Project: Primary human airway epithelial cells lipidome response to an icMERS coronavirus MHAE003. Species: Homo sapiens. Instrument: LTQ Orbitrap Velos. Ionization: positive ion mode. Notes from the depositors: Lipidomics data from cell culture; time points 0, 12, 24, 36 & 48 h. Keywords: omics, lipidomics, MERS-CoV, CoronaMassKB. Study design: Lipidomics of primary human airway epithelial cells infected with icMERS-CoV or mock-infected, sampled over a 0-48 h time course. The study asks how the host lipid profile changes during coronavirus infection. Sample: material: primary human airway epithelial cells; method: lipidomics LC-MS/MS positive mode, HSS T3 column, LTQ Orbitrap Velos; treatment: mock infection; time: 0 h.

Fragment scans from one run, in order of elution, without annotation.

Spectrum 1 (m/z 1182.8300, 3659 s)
1166.236 23
1165.018 100
1164.140 68
1151.254 23
1147.350 24
1098.987 42
1096.132 9
1021.989 58
1021.078 39
1009.134 18
1003.228 9
959.143 9
944.724 11
861.292 20
858.236 21
851.934 28
844.764 27
826.892 8
820.839 46
817.212 19
812.802 10
803.721 9
787.621 22
696.878 42
695.032 16
622.422 23
621.532 15
589.696 8
578.450 12
575.816 7
566.571 12
544.662 17
448.483 17
443.439 13
380.355 9
369.398 17

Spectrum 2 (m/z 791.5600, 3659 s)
606.551 2
187.081 2
186.078 19
185.077 27
184.073 100
125.000 2

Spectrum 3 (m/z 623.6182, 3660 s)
606.647 14
605.754 63
604.773 46
578.771 4
567.502 31
566.754 5
565.682 100
563.011 2
535.377 2
300.366 7

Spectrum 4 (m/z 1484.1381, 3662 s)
1343.395 2
1005.277 4
980.901 18
976.976 19
780.911 3
755.751 2
754.638 100
736.522 4
730.646 60
613.563 10
589.690 8
486.386 4
392.338 31
390.363 3
367.416 9
364.295 16
363.334 6

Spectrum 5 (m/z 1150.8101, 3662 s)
1132.917 100
1076.187 8
1069.023 22
1056.141 37
1039.176 34
1035.354 13
1012.362 31
966.135 44
953.966 30
936.211 8
926.798 32
868.727 42
851.047 25
805.697 27
762.685 10
742.877 12
699.851 37
695.743 25
647.468 28
645.878 48
629.918 38
599.469 14
553.818 26
547.276 30
538.511 16
522.413 32
519.595 15
517.348 12
492.433 17
486.422 10
471.488 9
448.499 10
414.418 13
358.251 12
334.172 13
297.255 46

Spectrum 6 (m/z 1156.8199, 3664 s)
1140.543 25
1139.253 59
1126.497 8
1099.996 43
1097.270 31
1050.911 12
1044.765 29
1014.293 17
995.019 53
993.891 45
981.049 37
976.688 68
890.794 16
856.663 14
854.911 47
841.608 11
833.006 25
831.804 25
825.663 33
818.883 8
807.795 42
793.878 31
670.888 100
669.815 87
651.745 28
600.692 8
556.450 37
554.279 22
545.108 28
536.932 34
530.599 9
498.375 10
405.295 10
354.339 22
309.323 52
300.197 15

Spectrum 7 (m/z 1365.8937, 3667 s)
1347.974 78
1327.542 46
1323.318 22
1297.582 10
1290.120 35
1278.249 35
1248.406 12
1204.044 62
1200.091 7
1121.213 43
1000.004 100
984.881 13
971.844 10
926.144 12
909.632 10
906.781 33
889.163 9
868.284 13
852.861 12
801.029 19
798.851 11
797.823 28
791.913 45
769.698 19
647.310 21
560.471 19
545.103 5

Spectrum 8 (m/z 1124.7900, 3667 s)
1108.900 64
1108.044 48
1107.142 100
1092.912 50
1061.807 19
1031.076 21
1012.959 34
1012.188 23
981.071 14
901.637 8
893.997 12
841.785 24
786.900 17
786.158 25
781.057 9
777.468 52
758.927 7
727.591 31
710.017 28
645.607 35
635.575 9
548.684 16
522.672 39
495.587 47
494.787 20
479.470 5
399.448 17
300.302 33

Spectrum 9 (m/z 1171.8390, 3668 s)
1155.333 4
1143.356 4
1113.226 8
1096.917 7
1061.151 7
1056.997 5
1055.689 5
1011.843 6
1010.919 100
1009.078 7
981.030 4
948.666 4
910.332 2
892.815 7
882.904 3
861.821 3
793.015 5
778.835 6
674.569 3
638.058 3
607.318 4
573.827 2
516.517 3
502.252 6
462.400 2
347.156 3
292.344 5

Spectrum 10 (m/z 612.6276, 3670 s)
595.671 3
594.730 100
578.694 5
576.688 4
566.741 10
556.508 3
552.660 8
550.738 2
538.610 7
524.717 6
522.640 2
520.683 2
510.675 8
496.585 12
464.545 5
454.516 20
440.486 6
426.480 9
422.508 3
412.441 17
408.498 8
398.407 4
384.422 9
380.453 4
366.431 3
356.335 2
355.362 3
340.383 2
338.376 2
327.373 3
324.366 8
299.282 6
296.295 7
284.316 2
271.301 2
268.334 3

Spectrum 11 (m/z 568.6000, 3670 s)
568.602 100
550.609 1
550.538 1
312.326 1
302.305 2
300.326 37
296.331 3
284.295 3
282.316 1
272.295 1
269.275 2
268.272 19
267.268 18
266.284 1
111.117 1
97.101 2

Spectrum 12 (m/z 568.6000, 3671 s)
551.622 3
550.681 24
549.662 4
532.668 2
513.482 3
301.318 6
300.350 100
296.327 4
284.342 3
282.332 4
272.306 2
269.287 4
268.291 35
267.265 32

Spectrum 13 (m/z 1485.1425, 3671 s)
1007.050 24
1005.896 4
979.046 26
757.693 4
756.717 100
755.828 24
754.860 10
738.684 7
732.888 5
731.766 11
730.737 75
712.633 8
615.677 16
589.716 10
418.433 7
393.395 5
392.315 21
391.308 2
390.299 31
367.334 12
364.303 13
340.414 4
339.356 8

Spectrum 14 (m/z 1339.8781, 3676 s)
1323.298 6
1321.982 38
1296.224 14
1259.012 3
1238.170 7
1227.307 28
1204.484 5
1118.798 18
1112.242 4
1055.681 14
1017.658 2
975.106 7
956.801 8
909.704 19
907.880 7
871.792 16
780.091 13
776.032 30
774.708 64
772.832 100
744.700 8
543.540 17
512.462 3
469.676 8

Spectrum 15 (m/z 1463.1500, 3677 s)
1445.428 3
1322.424 3
1320.344 3
1280.340 3
984.036 26
983.032 39
982.038 15
980.999 7
956.083 8
955.016 7
866.988 6
856.507 2
776.646 2
756.686 4
733.803 53
732.779 100
731.726 90
730.670 45
714.730 5
713.807 5
712.709 5
707.523 2
592.655 17
591.741 26
590.654 12
589.719 11
565.705 3
463.364 3
394.461 21
393.310 39
392.392 37
367.326 3
365.417 4
341.331 4
340.368 10
339.328 12

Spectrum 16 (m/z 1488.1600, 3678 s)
1009.053 23
1008.165 20
1006.985 8
982.219 3
980.989 18
979.952 12
978.988 12
758.669 75
757.734 100
756.676 61
756.076 6
739.664 4
732.771 39
731.696 36
730.738 34
714.770 4
713.766 4
712.661 3
617.674 5
616.754 18
615.788 12
598.667 3
591.692 14
590.569 16
589.596 7
419.436 7
418.365 10
394.463 3
393.396 15
392.272 38
391.305 17
390.351 28
368.444 13
367.417 9
364.334 5
339.345 17

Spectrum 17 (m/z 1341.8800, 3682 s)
1324.104 12
1310.073 4
1238.267 3
1230.310 11
1228.231 3
1145.087 12
1121.026 4
1119.967 3
1093.165 4
1056.300 2
972.877 3
789.877 3
776.053 11
774.833 100
773.623 7
772.937 11
758.881 7
748.648 3
746.830 18
741.885 3
730.744 4
708.935 3
610.683 5
594.825 5
585.673 6
570.267 7
494.679 5
471.424 7

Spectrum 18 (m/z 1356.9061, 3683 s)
1339.249 13
1337.252 11
1245.326 3
1199.306 10
1171.360 13
1128.163 4
874.805 2
865.115 3
813.843 11
790.751 7
789.779 33
788.666 100
786.704 6
773.366 13
761.908 18
760.836 19
754.633 8
752.815 3
745.919 6
742.622 5
577.697 3
569.719 7
561.122 6
442.171 7
300.184 5

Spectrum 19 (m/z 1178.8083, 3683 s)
1161.175 17
1145.365 4
1143.056 8
1121.224 4
1081.044 3
1066.688 5
1045.725 3
1017.946 14
1016.931 100
1016.036 16
1010.191 3
1006.438 4
981.229 4
883.401 6
841.144 5
805.885 7
776.615 2
692.884 13
691.691 6
676.936 4
674.777 4
656.864 6
613.705 18
612.728 7
595.689 5
593.604 7
591.559 6
577.262 2
575.505 3
567.918 5
566.901 20
558.501 2
461.464 2
368.267 2
367.090 3
298.232 4

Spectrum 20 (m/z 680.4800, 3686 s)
663.685 14
662.759 100
661.801 40
650.876 2
648.738 3
647.956 3
645.793 9
644.780 6
643.686 4
635.695 5
634.759 4
633.866 4
624.506 61
623.615 18
622.775 15
621.917 3
620.765 14
619.800 19
618.961 3
617.718 7
608.672 3
606.687 3
605.711 2
588.711 4
568.457 9
567.435 3
563.807 2
550.766 2
539.652 2
494.719 2
438.496 4
437.425 2
384.362 18
325.329 3
311.369 6
184.137 2

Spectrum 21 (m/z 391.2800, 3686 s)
391.280 100
293.303 58
292.300 85
109.101 2
95.086 3

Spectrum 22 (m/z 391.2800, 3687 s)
307.247 5
306.240 6
299.304 4
294.143 2
293.288 42
292.342 100
279.160 58
261.063 14
219.255 2
166.977 15
149.021 59
139.986 2
113.100 18
109.080 3
95.127 3

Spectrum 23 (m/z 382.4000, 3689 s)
365.278 16
364.405 100
351.418 4
346.359 2
340.403 3
337.245 3
327.070 55
324.320 3
323.375 38
322.083 5
312.373 5
296.330 3
294.326 2
284.337 4
270.313 32
253.317 9
113.061 3
109.001 2

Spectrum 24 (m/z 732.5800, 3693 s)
591.571 5
394.298 4
393.296 6
392.293 4
369.326 5
368.324 7
367.321 4
341.295 23
340.293 42
339.289 25
295.319 3
294.315 2
184.073 100
125.000 2
109.101 2
97.101 2
95.086 2

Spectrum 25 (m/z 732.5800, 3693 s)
714.736 20
713.740 18
591.718 100
394.360 36
393.384 91
392.402 66
368.426 6
367.407 3
366.344 6
365.340 16
364.340 13
341.392 8
340.372 22
339.365 17
184.082 7

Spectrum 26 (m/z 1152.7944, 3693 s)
1134.834 41
1126.097 12
1049.238 40
1046.088 13
1022.991 30
1001.660 19
868.685 17
864.289 7
828.970 20
794.477 38
777.068 35
678.542 14
666.786 100
657.762 12
584.859 25
556.625 17
552.533 31
522.297 20
485.654 5
455.173 9
454.537 45
344.356 10
296.797 4

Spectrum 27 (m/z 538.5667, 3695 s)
520.544 21
508.544 8
478.866 11
453.854 2
419.852 14
417.033 4
360.836 4
323.330 6
322.914 7
304.906 3
301.057 6
300.326 3
300.059 4
299.062 3
298.310 3
283.047 3
272.295 4
267.268 87
239.237 100
211.207 2
183.174 6
149.044 4
123.117 3
109.101 5
97.101 3
95.086 5

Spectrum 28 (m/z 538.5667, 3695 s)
522.283 3
521.408 72
520.612 100
509.719 6
508.691 11
504.984 18
503.597 76
502.493 4
493.595 3
492.716 3
485.572 9
482.549 4
478.664 7
464.654 4
356.440 2
300.355 14
295.300 3
283.165 8
282.350 5
281.274 3
272.333 9
268.247 5
267.266 72
254.276 6
243.278 2
239.237 70
191.194 3
183.186 3
167.179 4
123.054 4

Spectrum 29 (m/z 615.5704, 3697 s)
598.525 7
597.683 100
596.717 57
580.796 5
579.703 7
559.532 14
557.640 8
554.666 3
541.637 5
540.702 3
517.685 4
489.561 4
484.717 4
483.540 4
475.505 6
471.542 3
470.526 12
456.533 3
442.503 9
441.483 7
414.505 5
368.411 3
363.380 3
357.236 3
352.430 3
333.353 6
317.374 3
316.318 3
315.386 3
307.367 13
305.288 13
299.361 3
279.251 32
277.121 3
265.274 3
264.305 6

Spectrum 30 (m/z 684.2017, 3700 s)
489.056 2
475.004 6
430.090 5
429.089 38
418.996 9
415.037 3
400.985 9
360.029 10
359.029 100
356.071 6
355.071 56
342.997 2
342.019 4
341.018 43
299.062 19
295.104 3
285.010 21
281.052 10
239.095 23
225.043 32
223.064 7
221.085 34
167.056 11
149.045 29

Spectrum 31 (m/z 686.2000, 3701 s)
476.999 9
431.086 44
430.088 15
429.088 22
420.991 9
402.982 11
361.025 100
360.028 54
359.028 90
357.067 54
356.070 28
355.069 51
343.015 36
342.018 23
341.017 35
301.058 13
300.062 9
299.061 20
287.006 12
286.009 8
285.009 27
283.049 6
281.051 11
241.091 10
240.095 8
239.095 32
227.039 15
226.042 10
225.043 44
223.079 14
222.084 12
221.084 44
167.055 19
151.041 6
150.043 6
149.045 48

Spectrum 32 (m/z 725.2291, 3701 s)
708.618 8
707.740 83
706.784 64
689.767 14
682.551 21
681.569 50
679.651 11
678.818 6
669.614 100
668.651 15
667.778 10
666.774 21
665.739 5
664.877 5
661.817 14
659.752 11
651.740 9
649.683 4
627.726 7
625.738 5
603.734 8
599.728 4
583.674 5
579.004 4
577.691 9
568.623 4
563.656 6
519.583 5
468.481 5
451.470 7
390.391 9
365.182 9
364.307 35
363.376 5
361.361 5
335.415 5

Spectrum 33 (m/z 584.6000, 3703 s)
567.719 7
566.742 100
565.898 4
550.759 3
548.798 3
370.444 4
356.442 53
328.403 2
299.355 6

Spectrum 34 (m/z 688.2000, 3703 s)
433.085 23
432.088 14
431.087 28
422.989 7
363.023 40
362.026 42
361.026 100
360.029 35
359.032 30
358.067 24
357.067 56
356.070 19
355.070 19
345.014 17
344.016 16
343.015 39
342.018 13
341.017 14
301.058 15
299.061 8
287.006 18
286.010 8
285.009 10
283.048 8
241.092 15
240.095 9
239.095 18
227.039 18
226.043 12
225.043 24
223.081 20
222.084 16
221.084 27
167.055 12
151.042 16
149.045 33

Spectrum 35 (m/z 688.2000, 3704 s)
671.092 5
669.902 3
655.083 2
449.206 2
447.228 3
434.021 2
433.160 82
432.180 58
431.173 100
430.168 26
429.195 15
359.190 9
358.184 9
357.152 19
356.241 6
355.169 5
345.103 8
344.085 8
343.091 19
342.068 5
341.071 4
297.285 2
283.180 2
269.108 2

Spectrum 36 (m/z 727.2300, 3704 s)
711.109 5
709.833 39
708.699 28
685.910 5
683.740 14
681.916 9
671.665 6
670.779 14
669.889 19
668.392 4
650.860 4
628.792 30
627.590 83
613.570 4
603.708 4
596.823 74
595.738 10
594.693 9
568.683 4
531.754 4
475.841 5
424.391 5
419.210 7
416.463 7
415.427 4
393.361 4
392.404 7
391.367 10
390.310 22
389.399 5
388.311 35
387.385 8
365.411 8
364.311 100
309.309 9
273.142 4

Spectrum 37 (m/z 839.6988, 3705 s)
821.799 38
792.753 2
780.804 24
779.734 3
470.577 6
184.814 3
184.038 100

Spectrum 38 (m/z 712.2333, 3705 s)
611.460 3
610.548 2
609.547 5
482.495 2
370.404 5
352.393 8
342.373 7
324.336 5
323.331 4
294.315 100
266.284 20
109.101 2
95.086 4

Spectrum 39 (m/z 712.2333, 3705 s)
694.762 75
693.716 70
676.791 53
667.604 18
666.637 11
656.681 19
655.678 28
655.009 5
653.838 14
652.743 8
638.899 6
637.739 5
636.861 6
622.817 7
613.699 12
610.804 13
609.695 21
595.572 11
594.707 39
592.671 7
582.732 5
580.682 9
566.739 13
552.583 6
537.665 6
522.699 6
505.401 6
453.416 8
439.281 8
429.024 12
352.421 13
342.383 22
337.334 6
295.195 5
294.312 100
266.333 17

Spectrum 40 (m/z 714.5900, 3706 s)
697.750 32
696.805 100
695.859 74
681.654 7
678.950 14
677.921 55
677.113 5
669.666 16
668.662 6
658.606 5
657.693 14
656.707 11
655.602 8
653.836 6
651.031 7
639.866 6
637.831 11
627.711 24
626.834 5
615.734 5
598.429 8
597.729 56
596.771 84
583.731 9
573.653 10
569.803 8
568.753 10
559.607 7
551.755 8
431.338 8
337.384 8
294.368 32
284.117 5
283.312 44
267.260 7
266.306 5
